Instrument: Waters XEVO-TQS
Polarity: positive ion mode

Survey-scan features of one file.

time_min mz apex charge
11.73 121.390 2.3e7 -
11.75 157.893 1.3e8 -
11.75 157.957 1.3e8 -
11.75 158.213 1.3e8 -
11.75 163.144 3.5e7 -
11.75 162.888 3.4e7 -
11.75 162.632 2.9e7 -
11.75 163.336 2.8e7 -
11.75 300.629 2.5e7 -
11.76 158.149 1.3e8 -
11.78 120.813 4.8e7 -
11.80 157.829 1.3e8 -
11.83 157.957 1.3e8 -
11.83 158.277 1.3e8 -
11.86 158.213 1.3e8 -
11.86 132.917 2.4e7 -
11.93 157.893 1.3e8 -
11.93 158.149 1.3e8 -
11.93 158.213 1.3e8 -
11.95 158.021 1.3e8 -
11.95 157.829 1.3e8 -
11.96 158.085 1.3e8 -
12.03 158.021 1.3e8 -
12.03 213.862 3.1e7 -
12.05 158.085 1.3e8 -
12.06 158.213 1.3e8 -
12.06 158.277 1.3e8 -
12.08 158.149 1.3e8 -
12.08 674.862 5.0e7 -
12.10 675.502 3.6e7 -
12.13 158.021 1.3e8 -
12.13 157.957 1.3e8 -
12.15 158.085 1.3e8 -
12.15 630.622 3.3e7 -
12.25 673.965 5.1e7 -
12.26 158.021 1.3e8 -
12.26 157.957 1.3e8 -
12.26 630.302 3.6e7 -
12.26 278.730 2.3e7 -
12.26 278.794 2.3e7 -
12.30 158.085 1.3e8 -
12.30 157.893 1.3e8 -
12.30 158.213 1.3e8 -
12.30 157.829 1.3e8 -
12.33 158.149 1.3e8 -
12.40 158.149 1.3e8 -
12.43 158.085 1.3e8 -
12.43 157.957 1.3e8 -
12.43 158.213 1.3e8 -
12.48 214.503 3.7e7 -
12.50 158.085 1.3e8 -
12.50 158.149 1.3e8 -
12.50 158.277 1.3e8 -
12.57 157.957 1.3e8 -
12.57 158.149 1.3e8 -
12.57 157.893 1.3e8 -
12.60 284.237 2.5e7 -
12.62 158.021 1.3e8 -
12.62 158.213 1.3e8 -
12.62 157.829 1.3e8 -
12.65 214.631 2.4e7 -
12.67 748.166 9.2e7 -
12.70 832.224 2.3e7 -
12.70 831.968 2.3e7 -
12.73 158.085 1.3e8 -
12.73 158.021 1.3e8 -
12.73 158.213 1.3e8 -
12.73 158.149 1.3e8 -
12.73 213.926 3.4e7 -
12.73 630.430 3.4e7 -
12.75 158.277 1.3e8 -
12.75 675.566 3.5e7 -
12.77 674.157 7.8e7 -
12.77 674.990 4.5e7 -
12.78 157.957 1.3e8 -
12.80 158.149 1.3e8 -
12.80 157.893 1.3e8 -
12.80 630.494 3.4e7 -
12.82 157.765 1.3e8 -
12.83 133.045 2.3e7 -
12.87 674.478 9.0e7 -
12.87 674.670 7.7e7 -
12.87 675.310 3.9e7 -
12.87 673.901 3.4e7 -
12.88 158.021 1.3e8 -
12.88 664.042 5.6e7 -
12.88 664.874 2.3e7 -
12.90 158.277 1.3e8 -
12.90 663.402 1.0e8 -
12.90 663.338 1.0e8 -
12.90 663.466 1.0e8 -
12.90 663.274 1.0e8 -
12.90 663.530 9.8e7 -
12.90 663.594 9.3e7 -
12.90 663.082 8.7e7 -
12.90 663.658 7.6e7 -
12.90 663.722 7.0e7 -
12.90 662.954 6.9e7 -
12.90 664.106 6.1e7 -
12.90 663.786 6.0e7 -
12.90 663.850 5.9e7 -
12.90 663.914 5.5e7 -
12.90 664.234 5.5e7 -
12.90 663.978 5.4e7 -
12.90 664.298 5.0e7 -
12.90 664.426 5.0e7 -
12.90 664.362 4.9e7 -
12.90 662.890 4.7e7 -
12.90 664.490 4.6e7 -
12.90 664.554 4.5e7 -
12.90 664.618 4.1e7 -
12.90 213.990 3.8e7 -
12.90 664.810 3.2e7 -
12.90 664.746 3.1e7 -
12.90 662.826 2.3e7 -
12.92 663.146 9.4e7 -
12.92 663.210 9.4e7 -
12.92 663.018 7.6e7 -
12.92 664.170 5.1e7 -
12.92 664.682 3.3e7 -
12.95 158.085 1.3e8 -
12.97 157.957 1.3e8 -
12.97 157.829 1.3e8 -
12.97 748.934 5.9e7 -
12.98 749.958 2.6e7 -
13.02 158.149 1.3e8 -
13.03 158.213 1.3e8 -
13.05 213.798 2.8e7 -
13.07 158.277 1.3e8 -
13.07 158.021 1.3e8 -
13.07 157.829 1.3e8 -
13.07 157.893 1.3e8 -
13.08 158.085 1.3e8 -
13.08 630.174 3.0e7 -
13.10 749.382 4.9e7 -
13.10 630.110 2.9e7 -
13.12 675.182 4.1e7 -
13.15 158.149 1.3e8 -
13.15 214.311 4.2e7 -
13.17 157.957 1.3e8 -
13.17 157.893 1.3e8 -
13.20 158.277 1.3e8 -
13.20 158.213 1.3e8 -
13.20 674.541 8.6e7 -
13.20 749.254 5.4e7 -
13.20 675.630 3.2e7 -
13.20 284.173 2.3e7 -
13.22 158.085 1.3e8 -
13.22 157.829 1.3e8 -
13.22 214.567 3.0e7 -
13.23 214.119 4.1e7 -
13.25 157.893 1.3e8 -
13.25 214.375 3.9e7 -
13.25 749.766 3.5e7 -
13.33 157.957 1.3e8 -
13.33 674.285 8.7e7 -
13.35 158.021 1.3e8 -
13.35 158.213 1.3e8 -
13.35 157.829 1.3e8 -
13.35 157.765 1.3e8 -
13.35 157.893 1.3e8 -
13.35 214.439 3.9e7 -
13.35 279.242 2.4e7 -
13.37 158.277 1.3e8 -
13.38 675.758 2.6e7 -
13.42 279.050 2.3e7 -
13.43 158.021 1.3e8 -
13.43 158.277 1.3e8 -
13.43 157.893 1.3e8 -
13.43 99.871 4.9e7 -
13.50 157.893 1.3e8 -
13.50 747.974 5.4e7 -
13.50 749.446 4.9e7 -
13.50 749.574 4.8e7 -
13.53 157.765 1.3e8 -
13.53 630.366 3.4e7 -
13.53 630.686 2.8e7 -
13.53 629.982 2.3e7 -
13.55 157.829 1.3e8 -
13.57 748.870 6.1e7 -
13.58 158.341 1.3e8 -
13.58 748.806 7.1e7 -
13.58 749.318 5.3e7 -
13.58 630.558 3.2e7 -
13.62 157.701 1.3e8 -
13.63 674.349 8.6e7 -
13.70 748.550 1.1e8 -
13.70 674.734 6.8e7 -
13.70 674.926 4.7e7 -
13.72 158.341 1.3e8 -
13.75 675.438 3.7e7 -
13.75 204.833 2.7e7 -
13.77 748.358 1.1e8 -
13.77 279.178 2.3e7 -
13.78 158.341 1.3e8 -
13.78 748.742 8.0e7 -
13.84 157.701 1.3e8 -
13.84 749.126 5.4e7 -
13.90 675.374 3.8e7 -
13.94 674.414 8.9e7 -
13.95 205.345 2.7e7 -
13.97 749.830 2.8e7 -
13.97 578.060 2.3e7 -
13.99 748.614 1.0e8 -
14.00 748.998 5.7e7 -
14.00 578.572 2.4e7 -
14.02 157.701 1.3e8 -
14.02 157.765 1.3e8 -
14.02 674.221 8.5e7 -
14.02 674.029 6.9e7 -
14.02 578.380 3.0e7 -
14.02 578.188 3.0e7 -
14.02 578.316 2.9e7 -
14.02 578.444 2.7e7 -
14.02 578.252 2.7e7 -
14.02 578.124 2.5e7 -
14.02 577.996 2.4e7 -
14.04 158.341 1.3e8 -
14.04 749.894 2.5e7 -
14.05 578.508 2.6e7 -
14.07 158.405 1.3e8 -
14.07 157.637 1.3e8 -
14.14 205.025 2.7e7 -
14.17 158.405 1.3e8 -
14.22 204.769 2.4e7 -
14.24 748.422 1.1e8 -
14.24 674.093 7.4e7 -
14.24 749.062 5.6e7 -
14.25 749.702 3.9e7 -
14.25 284.301 2.4e7 -
14.37 748.294 1.0e8 -
14.39 296.275 2.4e7 -
14.42 158.469 1.3e8 -
14.44 159.366 4.4e7 -
14.44 747.910 3.1e7 -
14.45 158.597 6.6e7 -
14.45 158.726 5.1e7 -
14.47 158.982 5.7e7 -
14.47 158.661 4.9e7 -
14.50 159.110 6.1e7 -
14.50 158.918 5.8e7 -
14.50 159.238 5.5e7 -
14.50 158.854 5.5e7 -
14.50 270.982 3.2e7 -
14.50 271.174 3.0e7 -
14.50 271.430 2.3e7 -
14.52 271.110 3.0e7 -
14.52 271.238 3.0e7 -
14.52 405.318 2.9e7 -
14.52 271.366 2.9e7 -
14.52 271.302 2.9e7 -
14.52 270.918 2.8e7 -
14.52 405.190 2.5e7 -
14.52 405.254 2.5e7 -
14.52 404.870 2.4e7 -
14.52 630.751 2.4e7 -
14.52 405.062 2.4e7 -
14.52 405.126 2.4e7 -
14.52 404.934 2.4e7 -
14.52 405.511 2.3e7 -
14.54 157.573 1.3e8 -
14.54 159.174 5.5e7 -
14.54 159.302 5.1e7 -
14.54 270.790 2.5e7 -
14.54 405.383 2.4e7 -
14.54 270.726 2.4e7 -
14.55 158.533 1.1e8 -
14.55 674.798 5.7e7 -
14.55 749.190 5.4e7 -
14.55 158.790 5.3e7 -
14.55 271.046 3.1e7 -
14.55 270.854 2.7e7 -
14.55 404.998 2.3e7 -
14.57 204.961 3.1e7 -
14.57 205.217 2.9e7 -
14.57 204.897 2.8e7 -
14.59 159.046 5.8e7 -
14.60 157.509 7.1e7 -
14.64 132.981 2.4e7 -
14.65 159.430 3.6e7 -
14.67 293.201 2.7e7 -
14.69 748.102 8.4e7 -
14.69 748.038 7.2e7 -
14.70 293.393 2.3e7 -
14.74 205.281 2.9e7 -
14.75 293.009 3.0e7 -
14.75 293.073 2.9e7 -
14.75 293.265 2.7e7 -
14.75 292.945 2.7e7 -
14.75 293.137 2.7e7 -
14.75 293.329 2.7e7 -
14.75 292.881 2.5e7 -
14.75 292.817 2.4e7 -
14.77 135.991 1.3e8 -
14.79 748.678 9.0e7 -
14.82 749.510 4.8e7 -
14.84 135.991 1.3e8 -
14.84 136.183 1.3e8 -
14.84 136.119 1.3e8 -
14.84 136.055 1.3e8 -
14.84 135.927 1.3e8 -
14.84 135.863 1.3e8 -
14.84 135.735 1.3e8 -
14.84 135.799 1.3e8 -
14.84 674.606 8.2e7 -
14.84 205.153 2.9e7 -
14.85 675.054 4.3e7 -
14.85 675.118 4.1e7 -
14.85 675.246 3.9e7 -
14.90 135.991 1.3e8 -
14.90 136.183 1.3e8 -
14.90 136.119 1.3e8 -
14.90 136.055 1.3e8 -
14.90 136.247 1.3e8 -
14.90 135.671 1.3e8 -
14.90 135.863 1.3e8 -
14.90 100.256 5.0e7 -
14.94 135.735 1.3e8 -
14.95 135.799 1.3e8 -
14.99 137.208 2.8e7 -
15.00 136.311 1.3e8 -
15.00 135.607 1.3e8 -
15.00 135.735 1.3e8 -
15.00 137.080 3.1e7 -
15.00 136.696 2.9e7 -
15.02 136.504 5.5e7 -
15.04 137.144 2.8e7 -
15.04 136.952 2.6e7 -
15.05 136.375 1.3e8 -
15.05 135.543 1.3e8 -
15.05 135.479 6.0e7 -
15.07 158.021 1.3e8 -
15.09 268.164 6.4e7 -
15.12 136.568 2.8e7 -
15.14 136.824 2.7e7 -
15.17 748.486 1.0e8 -
15.17 268.228 6.3e7 -
15.17 99.615 3.5e7 -
15.19 135.607 1.3e8 -
15.19 748.230 9.6e7 -
15.19 267.908 6.1e7 -
15.19 267.716 5.0e7 -
15.19 268.484 4.1e7 -
15.21 99.807 4.6e7 -
15.21 137.336 2.7e7 -
15.22 136.311 1.3e8 -
15.22 267.588 3.2e7 -
15.22 137.016 2.8e7 -
15.24 267.652 4.3e7 -
15.24 133.173 2.4e7 -
15.26 268.100 6.8e7 -
15.26 268.292 5.9e7 -
15.26 205.089 2.9e7 -
15.27 136.439 1.1e8 -
15.27 268.036 6.4e7 -
15.27 267.972 6.3e7 -
15.27 268.356 6.3e7 -
15.27 267.844 5.8e7 -
15.27 267.780 5.5e7 -
15.27 136.888 2.8e7 -
15.27 137.272 2.6e7 -
15.27 136.632 2.4e7 -
15.29 749.638 4.1e7 -
15.29 675.694 3.0e7 -
15.37 133.109 2.4e7 -
15.44 135.607 1.3e8 -
15.46 136.760 2.8e7 -
15.56 136.119 1.3e8 -
15.56 136.247 1.3e8 -
15.56 135.671 1.3e8 -
15.57 395.010 3.4e7 -
15.57 395.074 3.3e7 -
15.57 395.266 3.3e7 -
15.57 394.818 2.9e7 -
15.57 395.394 2.8e7 -
15.57 395.458 2.7e7 -
15.57 394.754 2.4e7 -
15.59 395.138 3.4e7 -
15.59 395.202 3.2e7 -
15.59 395.330 2.9e7 -
15.59 394.946 2.9e7 -
15.59 394.882 2.8e7 -
15.59 395.522 2.6e7 -
15.64 135.991 1.3e8 -
15.67 136.247 1.3e8 -
15.67 135.927 1.3e8 -
15.67 135.735 1.3e8 -
15.72 136.055 1.3e8 -
15.72 136.183 1.3e8 -
15.76 135.799 1.3e8 -
15.91 136.055 1.3e8 -
15.96 100.128 5.5e7 -
15.96 100.192 5.3e7 -
15.96 99.679 4.0e7 -
15.96 393.089 3.7e7 -
15.96 393.537 3.2e7 -
15.97 393.025 4.0e7 -
15.97 393.217 3.9e7 -
15.97 393.153 3.8e7 -
15.97 393.409 3.7e7 -
